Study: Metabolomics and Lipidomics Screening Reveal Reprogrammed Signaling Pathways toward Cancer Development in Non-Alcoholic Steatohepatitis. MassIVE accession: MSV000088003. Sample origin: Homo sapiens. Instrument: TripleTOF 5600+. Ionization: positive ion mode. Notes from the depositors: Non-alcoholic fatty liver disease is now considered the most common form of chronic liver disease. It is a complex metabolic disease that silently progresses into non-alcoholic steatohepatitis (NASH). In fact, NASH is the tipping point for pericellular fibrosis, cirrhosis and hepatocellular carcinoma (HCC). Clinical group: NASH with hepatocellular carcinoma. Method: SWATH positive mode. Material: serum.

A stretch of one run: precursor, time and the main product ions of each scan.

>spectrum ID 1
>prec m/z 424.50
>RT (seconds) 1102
89.0601/13.32
133.0862/19.94
177.1111/10.53
185.1171/12.75
221.1567/9.56
279.2289/10.24
283.1765/16.15
357.2735/8.71
373.2744/8.68
375.2921/13.02
391.2828/10.61
393.3070/14.26
397.3044/9.90
400.3459/11.09
401.2876/22.84
409.2960/12.61
411.3060/13.83
412.3298/12.09
417.2640/100.00
418.2641/31.93
419.2596/12.19
420.2701/7.65
END

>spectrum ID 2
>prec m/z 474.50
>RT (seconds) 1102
89.0577/8.63
104.1045/12.41
133.0828/14.64
177.1115/11.24
184.0721/32.47
341.0134/19.25
343.0132/7.92
429.0861/12.46
429.3183/9.83
445.1176/34.47
445.3309/7.89
446.1146/8.36
447.3432/7.71
451.3604/11.10
461.2851/100.00
462.1567/9.41
462.2876/29.86
463.3001/24.76
465.3531/26.83
467.2783/7.98
467.3550/56.45
468.3679/41.67
END

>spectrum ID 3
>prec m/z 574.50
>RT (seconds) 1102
133.0840/13.45
184.0727/16.33
227.2009/19.92
489.3184/34.52
490.3292/9.92
495.3905/35.79
501.2383/17.66
512.4149/100.00
513.4193/36.52
539.3895/23.19
550.6167/10.79
551.3401/11.65
556.4282/43.92
557.4359/19.80
560.3125/61.23
561.3138/32.89
562.3112/12.47
563.3406/15.05
564.4356/14.39
565.3474/9.35
571.3381/19.53
572.3694/97.66
END

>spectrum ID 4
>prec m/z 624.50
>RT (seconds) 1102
227.2009/19.38
355.0689/28.88
533.3456/45.02
534.3463/25.56
539.4136/21.58
556.4415/100.00
557.4398/37.21
600.4587/28.49
601.4561/16.00
605.3732/16.64
607.2337/22.69
610.1826/49.71
610.3345/15.77
611.1814/36.35
612.1813/23.85
613.1821/13.56
616.1815/21.24
616.4573/17.14
619.4787/14.21
620.4305/18.42
621.3649/68.36
622.3992/35.16
END

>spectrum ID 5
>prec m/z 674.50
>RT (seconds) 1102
133.0835/8.84
177.1112/4.37
184.0703/3.66
277.2135/3.92
341.0134/3.75
429.0921/4.50
577.3664/17.22
578.3660/4.56
579.3718/3.52
583.4388/3.36
600.4647/31.03
601.4703/8.09
602.4715/3.85
621.3947/4.89
647.4315/13.04
648.4410/8.28
651.2577/13.01
664.4593/100.00
665.4630/48.95
666.4588/10.69
667.3987/3.31
671.4603/3.60
END

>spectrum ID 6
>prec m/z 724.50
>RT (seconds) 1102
133.0855/4.06
177.1117/2.25
184.0755/10.33
227.1983/2.31
277.2182/3.26
621.4019/6.93
644.4932/7.61
645.4945/2.72
691.4610/14.23
692.4568/6.97
701.4367/2.02
703.5731/10.84
704.5790/5.69
708.4881/100.00
709.4079/6.93
709.4938/40.16
710.4029/2.36
710.4921/13.53
711.4874/3.33
716.4449/2.45
END

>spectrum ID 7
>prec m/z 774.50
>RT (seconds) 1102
133.0846/4.45
177.1120/2.86
184.0698/4.42
277.2148/7.08
688.5242/4.35
735.4927/11.76
736.4944/5.92
737.4888/3.22
752.5172/100.00
753.5195/52.29
754.5204/14.25
755.5178/4.86
756.5517/4.79
757.4741/2.38
757.5516/2.87
758.2303/4.55
759.5009/2.31
760.2355/2.32
760.5435/2.25
767.5502/3.05
768.5062/3.38
770.5142/3.38
END

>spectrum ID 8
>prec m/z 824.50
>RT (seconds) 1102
546.5139/4.03
560.3088/4.76
732.5625/10.62
800.5042/5.12
802.5511/4.59
804.4668/5.38
804.5323/5.39
804.6350/4.07
806.5871/4.35
811.5137/21.03
812.5397/10.65
813.5337/9.01
814.5317/10.08
816.3506/5.42
816.4877/4.10
816.5790/4.92
817.4758/100.00
818.4672/52.54
818.6028/7.06
819.4583/30.37
820.5005/9.29
820.5477/10.34
END

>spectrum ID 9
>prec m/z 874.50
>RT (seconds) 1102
560.3173/16.89
595.5020/7.79
618.4399/6.04
653.4443/6.94
657.4592/7.38
660.4398/8.19
674.4041/12.57
776.5939/6.36
851.6439/8.85
853.5413/14.18
854.5024/7.08
855.3681/7.06
856.5406/6.68
861.4937/100.00
862.4927/41.11
863.4995/22.75
863.5928/6.21
864.5063/25.07
865.4888/7.99
867.5417/11.21
869.4654/6.23
871.4329/14.29
END

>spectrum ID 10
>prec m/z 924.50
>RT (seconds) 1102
560.3055/27.15
638.3989/22.20
676.4154/22.97
694.3712/22.14
708.3300/29.44
798.4299/47.19
808.2656/20.00
884.2468/20.97
903.5698/21.26
904.5063/27.86
905.5294/100.00
906.2335/49.34
906.5112/41.19
906.5585/29.35
907.4369/21.18
907.5208/29.25
914.5405/26.59
918.6194/32.03
920.5131/37.33
921.5838/44.12
922.0427/44.07
922.4096/24.22
END

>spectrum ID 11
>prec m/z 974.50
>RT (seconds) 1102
548.3261/52.93
560.3189/70.75
610.3230/42.50
676.4104/51.71
690.3776/40.23
830.2573/39.21
846.2088/47.09
952.5100/38.87
953.4569/100.00
956.1729/41.92
956.4218/44.51
958.1251/78.37
958.5839/38.99
960.2305/42.16
960.5443/44.75
961.5833/44.63
962.6354/39.09
963.5519/56.25
964.5151/42.24
965.3574/39.14
965.6251/44.73
969.2118/39.48
END

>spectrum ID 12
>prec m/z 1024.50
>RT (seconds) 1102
544.3540/32.06
548.3039/64.70
560.3250/70.02
958.1399/30.37
1001.4810/100.00
1002.4459/68.36
1002.6516/31.08
1004.3650/49.76
1004.6873/56.01
1007.5712/43.63
1008.0682/28.27
1012.0867/31.23
1014.5907/37.52
1015.0361/31.27
1016.6294/31.30
1016.7344/28.39
1017.3770/43.82
1017.5753/25.05
1018.1429/50.73
1020.5718/28.44
1020.7607/25.10
1022.5457/94.14
END

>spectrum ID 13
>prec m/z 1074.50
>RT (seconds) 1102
518.3047/30.05
548.3283/38.65
560.3099/96.44
610.3415/43.14
942.1902/33.50
944.1959/53.66
956.1650/60.74
1051.7798/35.40
1052.0598/42.75
1054.2086/49.61
1054.5387/28.71
1054.6292/63.82
1056.3326/42.58
1057.4083/32.20
1057.5367/100.00
1058.3026/63.92
1062.9984/56.93
1063.5929/50.20
1068.0502/43.16
1068.6056/42.82
1068.6462/28.91
1071.5566/50.05
END

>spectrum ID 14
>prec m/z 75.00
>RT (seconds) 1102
53.0023/14.06
53.0403/7.45
55.0525/8.45
58.0651/7.08
58.8669/4.94
59.0491/100.00
60.0504/8.91
60.0804/4.43
61.0318/22.67
65.0363/4.17
69.0441/28.00
70.0640/5.72
72.0805/12.56
END

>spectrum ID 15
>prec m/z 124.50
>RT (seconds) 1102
55.0542/9.44
58.0639/93.90
59.0480/27.95
59.0707/24.45
64.9246/8.22
65.0380/23.39
67.0515/9.01
72.0803/19.10
73.0645/18.09
77.0369/16.00
79.0409/9.42
81.0703/8.01
91.0524/12.94
107.0677/9.58
114.0873/8.58
115.0506/6.79
118.0857/100.00
119.0881/14.84
120.0774/7.45
121.0269/13.99
121.0853/15.37
122.0967/12.68
END

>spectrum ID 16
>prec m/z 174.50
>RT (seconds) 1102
59.0480/12.27
67.0525/13.42
73.0622/13.16
77.0366/12.28
91.0518/14.49
93.0661/12.71
102.0910/14.56
105.0689/19.82
107.0472/20.58
115.0492/11.96
119.0852/13.02
121.0279/18.01
133.0633/21.67
135.0402/54.59
149.0212/54.54
152.1409/11.81
156.0768/16.08
158.1527/100.00
162.1144/21.39
163.0377/18.90
169.0883/15.44
171.1071/15.05
END

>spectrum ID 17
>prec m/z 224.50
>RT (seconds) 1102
57.0689/13.87
69.0679/14.33
77.0385/12.87
91.0518/15.45
93.0676/12.55
119.0836/13.12
121.0635/13.23
143.0828/11.98
145.0997/13.57
149.0221/62.30
159.0621/22.42
165.0534/18.02
177.1283/16.69
179.1087/14.07
189.1247/12.02
193.1205/18.10
205.1554/100.00
206.1573/14.86
207.1732/14.05
219.1720/18.54
220.1828/29.17
222.1111/14.90
END

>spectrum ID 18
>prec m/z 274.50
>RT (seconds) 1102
57.0705/4.84
89.0595/3.51
107.0715/5.21
121.0284/3.81
133.0940/2.87
135.1148/2.89
149.0226/100.00
150.0259/15.30
151.0990/3.22
191.0825/4.06
201.0450/3.91
205.0847/8.42
206.0868/3.17
221.1149/2.82
235.1660/3.19
247.2265/7.73
251.1860/3.45
253.2130/8.70
256.2973/15.76
269.2071/4.97
270.2842/4.86
270.3110/9.21
END

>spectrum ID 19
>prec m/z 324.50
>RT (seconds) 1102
89.0599/25.12
112.8956/12.35
133.0854/19.42
147.0806/45.39
151.0975/56.01
163.0757/16.87
212.2368/10.41
281.2465/11.69
291.2520/100.00
292.2562/20.95
293.2591/9.67
304.2997/54.88
305.1815/10.04
305.3063/15.38
307.2479/9.90
309.1992/20.67
312.3234/9.48
313.2379/33.28
314.2357/9.77
316.2807/10.05
317.2073/11.12
319.2349/10.06
END

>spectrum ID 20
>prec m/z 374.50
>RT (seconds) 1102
57.0704/8.89
71.0863/7.29
85.1015/8.43
89.0593/29.76
112.8962/7.41
133.0866/30.59
149.0244/28.83
163.0757/24.17
177.1148/10.64
195.1223/24.58
229.2150/7.81
233.1557/7.48
239.1502/20.04
273.2499/7.40
335.2815/100.00
336.2838/26.93
352.3113/10.31
356.2239/6.14
356.3509/7.46
357.2693/12.68
364.2682/6.41
365.1355/9.36
END

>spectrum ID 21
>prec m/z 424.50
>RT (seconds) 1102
89.0578/16.05
133.0851/19.18
177.1089/11.79
229.2172/8.50
279.2324/11.17
283.1772/16.16
357.2818/10.14
375.2905/8.94
389.2752/7.43
393.2947/7.81
401.1971/12.41
401.2924/20.23
402.2917/10.08
405.3002/8.25
408.2865/12.19
409.2947/7.63
411.3044/13.95
412.3403/7.66
413.2522/9.73
417.2609/100.00
418.2640/20.83
419.2491/19.15
END

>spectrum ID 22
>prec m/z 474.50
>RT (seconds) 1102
104.1064/11.60
133.0853/15.01
177.1116/8.80
184.0745/35.28
221.0862/9.31
341.0157/26.95
342.0173/9.14
429.0877/18.02
445.1227/27.20
445.3280/10.99
446.1228/9.39
447.3407/12.35
451.3471/20.78
461.2884/100.00
462.2892/27.32
463.2885/15.86
463.3379/9.45
465.3554/23.56
467.2826/10.15
467.3579/38.45
468.3693/23.25
469.3789/9.00
END

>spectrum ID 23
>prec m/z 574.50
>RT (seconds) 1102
133.0853/22.07
184.0730/23.79
227.1998/29.91
489.3146/41.75
495.3848/27.15
501.2390/17.08
512.4134/84.47
513.4175/28.30
539.3890/31.81
550.6310/12.32
551.3433/12.07
555.3499/16.32
556.4389/49.71
557.4423/27.12
559.4807/12.41
560.3095/91.02
561.3162/46.73
562.3284/32.32
564.4409/14.59
565.3534/16.27
571.3418/38.75
572.3680/100.00
END

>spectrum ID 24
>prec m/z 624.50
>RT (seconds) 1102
227.2003/25.83
355.0691/44.80
533.3444/45.00
539.4121/21.84
556.4399/100.00
557.4458/34.08
600.4547/45.34
601.4690/28.10
603.4015/16.70
607.2303/24.62
608.2389/15.00
610.1817/79.05
611.1827/42.80
612.1792/31.67
613.1823/16.17
615.4413/14.93
616.1724/37.84
616.4695/15.77
620.4354/50.44
621.3710/87.26
622.3754/15.67
622.4363/26.54
END

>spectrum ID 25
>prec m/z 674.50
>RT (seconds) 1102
133.0848/4.85
184.0719/3.19
277.2121/3.69
577.3616/13.83
578.3848/4.69
600.4680/24.19
601.4735/11.46
621.3970/6.57
647.4352/13.77
648.4272/5.40
651.2587/10.39
652.2657/3.67
653.2584/3.21
655.2850/3.67
655.3729/3.86
657.3425/3.22
664.4625/100.00
665.3701/4.73
665.4651/48.78
666.4614/20.83
667.4699/4.77
669.4218/3.78
END

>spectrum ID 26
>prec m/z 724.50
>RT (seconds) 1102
133.0844/4.92
177.1126/2.67
184.0723/11.08
277.2148/4.12
621.3946/7.26
622.3966/3.40
644.4859/11.33
645.4975/3.73
665.4177/3.73
691.4623/13.64
692.4587/5.30
701.5523/2.18
703.5701/10.48
704.4159/2.01
704.5871/5.58
705.5936/2.54
708.4911/100.00
709.4904/46.36
710.4194/4.17
710.4911/14.82
711.4884/2.19
715.4351/3.02
END

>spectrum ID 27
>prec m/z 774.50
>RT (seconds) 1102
133.0854/4.24
177.1135/3.69
184.0748/3.58
277.2154/5.70
688.5167/6.07
735.4841/12.73
736.4944/3.49
752.5181/100.00
753.4347/4.04
753.5200/42.85
754.5161/19.23
755.5337/2.89
757.4599/3.06
758.2239/2.98
759.2251/4.32
759.4153/2.67
760.2100/3.69
762.5682/2.51
767.5515/2.69
768.5006/3.16
770.4859/2.44
771.4084/2.77
END

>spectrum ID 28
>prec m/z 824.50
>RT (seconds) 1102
184.0743/4.36
560.3066/5.79
732.5532/5.80
801.5160/5.63
802.5686/6.05
803.5585/7.35
804.5485/5.87
805.2565/8.03
805.5629/6.06
806.5170/4.34
807.5542/4.98
811.5161/30.27
812.5174/24.24
813.5104/11.37
816.5706/7.03
817.4709/100.00
818.4730/43.73
819.4718/27.51
820.4951/8.33
820.5816/5.93
821.4901/4.36
822.5360/8.72
END

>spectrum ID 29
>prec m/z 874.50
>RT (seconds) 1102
526.5363/9.17
552.5096/10.10
575.5051/9.56
577.4993/11.58
579.5261/14.81
646.4780/13.09
678.3926/9.09
841.4087/9.14
852.4716/8.75
852.8159/9.72
853.4781/9.71
854.5822/11.16
855.0251/12.16
855.4631/9.69
857.4932/13.54
861.4921/100.00
862.4980/47.05
863.3786/13.18
863.4973/25.95
864.4813/11.75
866.5164/8.75
870.5421/9.77
END

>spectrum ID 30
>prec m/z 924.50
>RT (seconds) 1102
548.3267/33.23
692.3824/28.25
694.3773/25.63
696.3636/29.74
814.2806/26.61
821.3130/27.98
903.4327/39.48
905.5210/100.00
906.5513/72.07
907.2465/23.45
907.4113/26.51
908.2415/24.96
908.6181/23.40
909.2592/23.41
909.4569/50.05
914.1905/33.86
914.4039/26.42
918.4235/41.43
918.5372/23.52
919.8110/26.71
922.0140/26.73
922.8445/35.38
END

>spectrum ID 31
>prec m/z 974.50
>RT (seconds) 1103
548.3151/42.14
560.3058/68.07
620.4528/42.97
676.3717/35.35
690.3851/37.45
692.3702/32.03
902.2068/45.34
912.1807/34.55
952.4235/48.73
955.5538/30.86
958.1550/100.00
960.1194/53.03
961.6334/35.38
962.6409/30.96
964.1683/35.42
964.5327/40.19
965.5034/31.23
967.5086/31.05
968.5750/53.66
971.4426/42.48
972.4642/51.27
972.6624/58.15
END

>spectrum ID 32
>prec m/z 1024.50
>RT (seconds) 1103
544.3285/37.60
548.3029/71.09
549.3076/35.69
560.3075/57.76
942.2073/34.08
944.1852/55.71
972.1484/34.62
1000.6289/44.60
1001.6189/76.51
1002.5610/89.84
1004.5927/38.62
1007.6437/51.17
1008.1276/45.09
1012.0800/38.45
1014.0686/100.00
1014.5121/80.76
1016.6668/90.43
1020.5212/48.83
1021.6990/32.35
1022.0851/45.09
1022.5457/32.23
1022.6270/32.23
END

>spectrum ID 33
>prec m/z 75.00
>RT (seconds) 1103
51.0228/5.06
53.0020/15.55
53.0395/8.37
54.0429/2.41
55.0524/2.03
56.0494/10.24
57.0337/4.62
58.0288/4.25
59.0490/100.00
60.0478/5.57
60.0813/9.32
61.0329/27.12
65.0397/3.50
67.9917/2.68
69.0440/10.03
70.0644/11.93
END

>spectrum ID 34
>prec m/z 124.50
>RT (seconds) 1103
55.0522/10.97
58.0644/66.11
59.0482/46.19
59.0718/22.58
61.0284/7.64
65.0376/23.83
72.0817/12.82
73.0633/25.32
77.0369/11.83
80.0511/7.81
91.0532/15.73
93.0344/9.09
93.0549/9.39
100.0750/7.41
108.0796/15.34
109.0112/8.44
109.0715/6.68
114.0915/11.49
118.0843/100.00
119.0878/9.33
121.0269/14.77
122.0935/10.37
END

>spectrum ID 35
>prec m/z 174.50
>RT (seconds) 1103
57.0695/10.74
73.0636/15.91
77.0387/13.35
93.0682/16.35
102.0887/14.34
105.0714/18.38
107.0498/23.94
112.8937/10.77
133.0668/18.40
135.0440/34.77
135.0999/18.15
145.0782/12.32
149.0210/43.21
150.0247/14.12
156.0830/13.61
158.1525/100.00
161.1007/16.42
162.1127/20.29
163.0365/11.22
163.1216/20.79
171.1029/12.00
172.0949/11.65
END

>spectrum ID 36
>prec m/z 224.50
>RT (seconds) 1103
55.0544/17.77
57.0692/21.26
73.0637/26.68
77.0368/23.44
91.0542/19.65
93.0680/18.69
128.0641/16.36
129.0691/20.09
145.1027/20.87
146.0732/18.48
149.0218/100.00
159.0668/31.71
165.0522/19.62
177.0522/16.44
177.1242/19.19
201.1271/24.96
205.1568/82.52
214.0939/24.11
217.1061/28.61
219.1750/18.26
220.1816/46.53
222.1117/15.95
END

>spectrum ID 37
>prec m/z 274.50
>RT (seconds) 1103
57.0706/5.98
89.0601/3.05
107.0713/4.12
112.8961/2.68
121.0305/4.77
133.0932/3.63
149.0240/100.00
150.0258/10.56
151.0978/4.82
191.0849/2.87
201.0468/4.53
205.0872/7.82
206.0886/2.78
221.1191/3.24
247.2284/8.86
253.2184/4.31
256.3017/16.49
257.1829/3.64
257.3039/3.73
269.2086/5.79
270.2813/3.26
270.3153/9.33
END

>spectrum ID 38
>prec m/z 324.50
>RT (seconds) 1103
57.0688/9.99
89.0588/24.71
91.0527/11.78
112.8942/11.19
133.0856/20.52
147.0781/54.83
151.0956/50.15
163.0735/18.70
245.2229/12.55
291.2521/100.00
292.2535/16.48
303.2267/10.86
304.2972/52.39
305.2544/9.81
305.2997/10.36
307.2019/10.08
308.2863/13.59
309.1893/13.06
311.2568/10.39
312.3274/11.97
313.2323/20.96
317.1153/13.76
END

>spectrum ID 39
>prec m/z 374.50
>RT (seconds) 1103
57.0694/7.94
71.0858/10.14
85.1015/11.30
89.0601/32.59
133.0862/34.18
149.0231/27.12
163.0746/23.61
177.1109/13.24
195.1221/21.19
229.2153/11.87
239.1502/8.92
335.2766/100.00
336.2800/23.78
355.0646/7.96
355.2218/10.57
356.3547/7.25
357.2589/14.23
361.1926/7.87
363.2317/7.77
365.1422/7.34
365.1959/7.92
372.3052/6.76
END

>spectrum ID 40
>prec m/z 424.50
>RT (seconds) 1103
89.0604/9.59
133.0869/14.15
177.1117/8.94
273.2419/8.25
279.2322/23.02
283.1732/10.37
375.2828/10.42
393.3003/13.98
395.2972/8.40
400.3401/7.57
401.1909/11.11
401.2802/18.03
407.2762/11.17
408.2917/7.81
409.2156/8.59
409.2885/12.56
411.3077/12.44
412.3297/13.54
417.2613/100.00
418.2674/22.19
419.2599/18.44
421.3126/11.35
END

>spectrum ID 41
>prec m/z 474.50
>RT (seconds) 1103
104.1066/11.55
133.0866/18.02
147.0628/10.83
184.0742/34.16
341.0161/27.78
419.3129/9.11
429.0884/20.58
430.0938/9.81
445.1174/25.54
446.1202/12.40
447.1191/8.95
450.3504/9.72
451.3579/26.12
452.2986/9.89
461.2881/100.00
462.2905/34.01
463.2925/27.05
464.3042/11.72
465.3582/21.77
467.2709/10.29
467.3550/46.90
468.3715/30.64
END

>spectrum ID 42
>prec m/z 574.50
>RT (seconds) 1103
133.0862/18.23
184.0729/25.85
227.2001/26.27
489.3146/30.40
495.3860/31.52
496.3865/15.44
501.2427/16.16
512.4154/88.53
513.4127/37.45
539.3977/34.67
550.6254/15.32
555.3477/19.89
556.4398/61.38
557.4429/14.88
560.3099/92.97
561.3208/48.19
562.3147/25.29
563.3415/19.47
564.4435/19.17
565.3472/17.57
571.3376/52.00
572.3684/100.00
END

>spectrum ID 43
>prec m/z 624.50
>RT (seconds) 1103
227.2004/22.41
355.0683/45.17
356.0686/16.60
533.3458/41.31
539.4135/17.65
556.4438/100.00
557.4442/36.62
583.4270/15.89
600.4465/39.97
601.4498/29.10
603.4045/20.31
607.2292/24.95
610.1804/57.71
610.3227/18.35
611.1827/41.06
612.1787/27.83
615.4350/17.59
616.1771/26.15
616.4587/17.76
620.4362/81.93
621.3953/84.33
622.4366/54.98
END

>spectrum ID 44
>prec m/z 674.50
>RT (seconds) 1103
133.0851/5.62
177.1100/3.19
184.0737/3.51
277.2182/6.43
429.0876/2.79
577.3705/9.88
578.3685/3.24
600.4672/23.45
601.4719/9.30
616.1777/3.40
621.3967/4.28
647.4368/16.10
648.4301/7.26
651.2601/7.07
653.4169/2.78
664.4622/100.00
665.3663/2.88
665.4653/44.34
666.4636/14.23
667.4567/4.39
671.4708/3.81
672.4558/3.17
END

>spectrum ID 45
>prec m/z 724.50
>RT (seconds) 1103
133.0848/5.16
177.1127/3.43
184.0733/13.59
277.2143/3.86
621.3854/7.90
644.4907/15.34
645.4985/3.84
665.4225/4.04
666.4221/2.80
691.4572/14.16
692.4697/4.26
703.5748/14.26
704.5739/6.31
708.4887/100.00
709.4087/3.07
709.4949/44.53
710.4971/19.54
711.5161/2.61
712.5131/2.02
713.4530/3.83
717.4321/2.15
END

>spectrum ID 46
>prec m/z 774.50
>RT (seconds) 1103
133.0858/4.57
177.1096/3.65
184.0741/5.11
277.2193/4.32
688.5197/10.83
689.5344/3.21
735.4942/11.04
736.5015/5.12
752.5207/100.00
753.5161/47.73
754.5248/13.51
755.5178/4.85
756.5562/3.66
757.5488/2.88
758.2325/5.35
759.2214/4.85
760.2307/3.28
760.5851/3.37
764.4814/5.48
767.5364/4.68
769.5366/3.88
770.3984/2.77
END

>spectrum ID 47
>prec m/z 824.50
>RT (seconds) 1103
184.0731/5.04
560.3088/5.26
636.5544/5.40
732.5579/10.46
734.5407/4.69
753.4689/4.28
801.4895/8.17
802.5059/6.03
804.5715/5.83
805.5419/4.64
806.4422/4.67
806.5523/8.39
807.5215/7.70
809.4628/4.21
811.5120/23.85
812.5219/18.81
812.7875/4.19
814.4587/4.45
817.4682/100.00
818.4678/57.37
819.4829/17.25
820.4762/16.74
END

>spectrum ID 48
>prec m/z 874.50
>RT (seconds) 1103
551.4999/14.71
560.3162/15.92
575.5107/12.92
577.5185/15.08
578.5267/14.59
579.5298/12.98
602.4911/18.66
650.4780/15.97
676.3998/22.07
678.4049/14.59
851.7867/18.31
852.5466/23.49
852.8179/13.72
853.5397/19.51
855.5348/13.72
856.5411/21.53
861.4824/100.00
862.5101/41.53
863.4956/40.94
864.5043/22.30
870.5051/14.44
871.4660/13.13
END

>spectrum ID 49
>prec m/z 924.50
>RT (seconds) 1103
560.3271/46.66
604.5031/43.07
662.4280/36.62
676.4064/42.11
692.3740/42.87
694.3734/32.13
696.3806/67.82
766.3251/43.02
810.3026/53.96
902.3972/44.70
905.5167/100.00
905.5950/32.42
906.2570/32.64
906.5237/65.28
907.5665/42.75
907.7762/85.21
913.5596/88.23
915.3990/36.67
916.5712/36.79
921.5222/32.81
921.9748/35.11
922.5795/61.57
END

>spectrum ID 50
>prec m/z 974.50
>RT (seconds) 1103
560.3197/100.00
692.3582/42.02
826.2625/50.44
898.2130/52.34
902.1563/52.59
906.1773/71.63
950.5801/43.87
952.6486/53.81
955.5353/68.80
957.5386/39.14
958.1713/44.17
958.5411/61.38
961.5512/44.12
962.1700/49.05
964.5369/63.82
965.0095/46.85
967.5700/44.26
968.7213/44.29
970.4890/39.40
972.1292/71.78
972.5106/42.21
974.5019/39.48
END

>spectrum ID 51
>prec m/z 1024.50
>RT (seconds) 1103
114.8895/31.74
549.3010/34.55
560.3004/54.98
940.1646/38.60
960.1836/62.16
974.1517/78.56
1001.5368/79.69
1002.4186/43.43
1002.6390/46.51
1004.6513/66.50
1005.6682/40.26
1006.1335/53.22
1008.4642/39.99
1009.5405/100.00
1010.4816/97.46
1013.4213/33.40
1013.4977/33.40
1014.2037/33.40
1015.2429/33.42
1016.6643/70.65
1018.6160/40.19
1021.5568/67.04
END

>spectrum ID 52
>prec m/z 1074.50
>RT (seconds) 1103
112.8929/34.81
548.3086/47.68
560.3163/100.00
690.3618/28.39
741.5587/44.51
745.3983/29.52
976.1594/50.63
1008.0920/34.33
1040.4611/34.86
1044.8478/43.68
1051.7090/35.06
1053.6365/61.82
1054.3196/61.43
1055.6119/43.90
1056.8485/35.13
1057.3011/43.92
1060.3340/43.99
1062.5773/70.46
1065.6580/66.50
1067.0493/52.98
1069.6066/35.35
1070.5687/79.59
END

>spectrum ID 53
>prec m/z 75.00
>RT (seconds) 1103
51.0222/4.10
53.0006/13.79
53.0386/6.25
55.0553/2.53
56.0485/7.31
58.0649/2.60
58.8677/9.14
59.0484/100.00
60.0500/9.36
60.0795/3.99
61.0264/8.06
61.0381/9.82
65.0375/4.16
69.0421/20.97
70.0650/10.13
72.0436/3.39
72.0792/27.22
73.0846/2.91
END

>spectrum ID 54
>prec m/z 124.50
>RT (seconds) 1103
55.0539/5.70
58.0637/79.30
59.0484/32.98
59.0709/23.18
65.0371/17.74
70.0636/7.28
72.0793/17.63
73.0628/18.75
77.0374/10.42
78.0354/8.30
91.0538/12.32
93.0496/11.08
96.0728/5.45
103.0514/6.73
108.0800/9.06
114.0891/7.07
118.0855/100.00
119.0876/7.26
120.0798/9.55
121.0262/21.44
122.0632/7.65
122.0951/11.58
END

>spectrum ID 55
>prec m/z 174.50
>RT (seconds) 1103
57.0705/12.15
73.0648/21.17
77.0382/13.78
93.0632/15.82
102.0920/20.03
105.0694/16.82
107.0531/19.21
117.0619/18.14
123.0878/13.42
123.1157/11.87
133.0668/13.16
135.0453/39.79
135.1094/22.81
149.0234/48.36
150.0280/13.10
150.1263/13.12
152.1467/16.74
156.0834/15.15
157.0893/17.64
158.0986/19.32
158.1533/100.00
162.1139/14.11
END

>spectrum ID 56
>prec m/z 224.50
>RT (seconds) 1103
57.0693/16.67
77.0396/13.17
93.0690/17.82
129.0687/15.91
131.0833/13.77
145.1017/16.10
147.0800/13.50
149.0236/81.79
158.0240/13.11
159.0651/29.59
165.0565/31.81
168.0876/12.60
177.0586/14.69
195.1198/14.54
205.1592/100.00
206.1635/14.99
207.1646/19.67
209.1529/15.08
217.1058/20.10
219.1711/20.25
220.1852/31.47
222.1160/14.50
END

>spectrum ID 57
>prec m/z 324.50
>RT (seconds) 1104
89.0580/18.31
91.0533/9.12
112.8945/12.34
133.0854/27.37
147.0782/48.71
151.0958/37.50
163.0736/16.31
171.1093/8.62
195.1214/9.22
212.2367/9.40
291.1877/8.22
291.2505/100.00
292.2536/20.75
295.2238/11.60
301.1372/12.90
303.2294/9.01
304.2989/46.58
305.3053/17.57
312.3339/8.86
313.2357/18.07
314.2421/8.61
314.3423/8.65
END

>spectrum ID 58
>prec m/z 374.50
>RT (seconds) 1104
57.0695/6.76
71.0854/9.52
89.0584/27.34
133.0841/29.93
147.0783/7.14
149.0222/22.49
163.0732/21.19
177.1093/13.62
195.1211/22.29
229.2136/8.35
239.1482/16.54
266.9971/8.18
335.2772/100.00
336.2791/30.27
337.2780/7.28
352.3033/12.60
355.0676/7.43
355.2259/15.04
356.3477/7.18
357.2658/15.22
363.2437/8.09
365.1527/7.26
END

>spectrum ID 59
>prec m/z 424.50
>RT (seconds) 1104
89.0584/13.33
133.0847/24.74
177.1118/9.37
185.1150/8.69
279.2315/27.54
357.2720/9.80
393.2955/9.52
400.3423/8.70
401.1854/20.59
401.2875/16.52
402.2785/10.38
407.2735/9.30
408.2871/11.04
409.1885/9.70
409.2860/14.42
410.2980/11.04
412.3245/9.94
414.2715/9.02
417.2609/100.00
418.2668/24.41
419.2551/15.84
421.2415/10.24
END

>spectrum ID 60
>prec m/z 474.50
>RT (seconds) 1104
104.1074/11.34
133.0879/14.40
184.0739/35.77
341.0186/27.93
429.0915/20.92
445.1222/25.88
446.1236/11.95
450.3576/13.26
451.3616/34.64
452.3610/10.96
453.3423/12.05
459.3030/9.49
461.2900/100.00
462.2920/38.28
463.2914/19.56
463.3398/10.17
464.3245/16.75
465.3542/26.71
467.2826/18.52
467.3608/41.19
468.3815/26.68
469.2964/11.16
END

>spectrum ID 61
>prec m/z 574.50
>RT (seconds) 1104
133.0842/15.99
184.0735/20.69
227.2008/19.87
489.3148/21.55
495.3907/21.44
501.2333/22.71
512.4119/86.33
513.4147/16.91
539.3909/35.52
550.6260/16.97
551.3449/19.20
555.3418/29.20
556.4356/70.90
559.4690/16.97
560.3058/95.95
561.3148/50.20
562.3125/24.71
563.3310/16.93
564.4214/26.15
565.3518/21.73
571.3405/48.71
572.3674/100.00
END

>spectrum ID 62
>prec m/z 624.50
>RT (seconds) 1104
133.0860/15.15
227.1990/13.71
355.0686/25.61
533.3417/29.15
539.4130/16.75
556.4441/55.57
557.4435/23.35
600.4681/32.76
601.4625/25.15
603.4046/27.47
604.4130/12.51
607.2350/19.95
607.3812/12.01
610.1817/37.18
610.3302/19.53
611.1821/17.96
612.1782/20.42
615.4402/19.98
616.1678/19.49
620.4368/100.00
621.4017/86.87
622.4372/49.41
END

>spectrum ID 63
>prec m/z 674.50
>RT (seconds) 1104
133.0851/7.25
177.1121/4.08
233.1923/3.12
277.2193/7.15
429.0848/3.70
577.3646/14.99
578.3672/5.32
600.4681/24.21
601.4758/8.35
602.4664/3.85
621.4008/5.15
647.4374/14.12
648.4378/6.79
651.2627/5.74
655.4014/4.05
663.4072/5.04
664.4612/100.00
665.4653/47.14
666.4009/6.17
666.4623/12.79
667.4650/3.92
669.4148/3.67
END
